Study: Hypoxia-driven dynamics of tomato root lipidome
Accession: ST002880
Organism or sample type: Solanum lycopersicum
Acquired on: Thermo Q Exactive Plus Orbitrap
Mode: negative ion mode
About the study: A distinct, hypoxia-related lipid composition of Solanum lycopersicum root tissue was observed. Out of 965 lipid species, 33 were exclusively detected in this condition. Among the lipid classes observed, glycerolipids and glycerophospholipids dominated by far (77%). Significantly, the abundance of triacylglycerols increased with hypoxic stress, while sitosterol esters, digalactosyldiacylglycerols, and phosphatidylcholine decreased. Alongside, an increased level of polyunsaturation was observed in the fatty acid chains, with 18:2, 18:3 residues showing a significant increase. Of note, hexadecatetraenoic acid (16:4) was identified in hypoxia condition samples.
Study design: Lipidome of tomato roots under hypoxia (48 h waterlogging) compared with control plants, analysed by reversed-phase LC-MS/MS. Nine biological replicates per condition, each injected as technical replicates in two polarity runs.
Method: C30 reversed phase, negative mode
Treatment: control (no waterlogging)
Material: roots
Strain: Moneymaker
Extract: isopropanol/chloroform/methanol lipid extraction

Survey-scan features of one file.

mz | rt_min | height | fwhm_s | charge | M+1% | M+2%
722.631 | 24.19 | 7.9e4 | 6 | - | - | -
664.624 | 24.22 | 1.1e5 | 9 | 1 | 48 | -
983.732 | 24.27 | 2.1e5 | 10 | 1 | 59 | 19
841.651 | 24.36 | 2.7e5 | 9 | - | - | -
991.746 | 24.36 | 2.6e5 | 7 | 1 | 63 | 30
971.728 | 24.36 | 9.8e4 | 7 | 1 | 60 | -
726.662 | 24.39 | 7.8e5 | 6 | 1 | 54 | 11
897.683 | 24.39 | 1.2e5 | 9 | 1 | 69 | -
794.650 | 24.39 | 1.2e5 | 11 | - | - | -
113.925 | 24.42 | 7.2e5 | 26 | - | - | -
101.932 | 24.42 | 4.7e5 | 27 | 1 | 9 | -
200.858 | 24.42 | 4.3e5 | 23 | - | - | -
100.925 | 24.42 | 4.2e5 | 26 | - | - | -
142.928 | 24.42 | 4.1e5 | 24 | - | - | -
883.668 | 24.42 | 2.7e5 | 8 | 1 | 42 | -
145.930 | 24.42 | 2.5e5 | 26 | - | - | -
113.023 | 24.42 | 2.2e5 | 25 | - | - | -
131.914 | 24.42 | 2.2e5 | 24 | - | - | -
156.894 | 24.42 | 1.8e5 | 24 | - | - | -
112.980 | 24.42 | 1.6e5 | 17 | - | - | -
102.931 | 24.42 | 1.6e5 | 24 | - | - | -
146.927 | 24.42 | 1.0e5 | 24 | - | - | -
115.915 | 24.42 | 1.0e5 | 16 | - | - | -
160.990 | 24.42 | 9.5e4 | 26 | - | - | -
170.832 | 24.42 | 9.3e4 | 11 | - | - | -
258.901 | 24.44 | 6.8e5 | 24 | - | - | -
133.922 | 24.44 | 6.3e5 | 26 | - | - | -
911.683 | 24.44 | 4.9e5 | 8 | 1 | 58 | 19
926.710 | 24.44 | 3.7e5 | 8 | 1 | 68 | -
160.917 | 24.44 | 3.3e5 | 24 | - | - | -
643.179 | 24.44 | 1.9e5 | 24 | 1 | 43 | 16
134.921 | 24.44 | 1.4e5 | 11 | - | - | -
101.923 | 24.44 | 1.2e5 | 24 | - | - | -
128.927 | 24.44 | 1.1e5 | 24 | - | - | -
643.488 | 24.44 | 9.4e4 | 6 | 1 | 39 | -
916.702 | 24.47 | 5.7e5 | 10 | 1 | 56 | 20
738.662 | 24.47 | 4.6e5 | 6 | 1 | 43 | -
597.483 | 24.47 | 3.3e5 | 15 | 1 | 39 | -
334.855 | 24.47 | 1.4e5 | 23 | - | - | -
333.856 | 24.47 | 1.4e5 | 23 | - | - | -
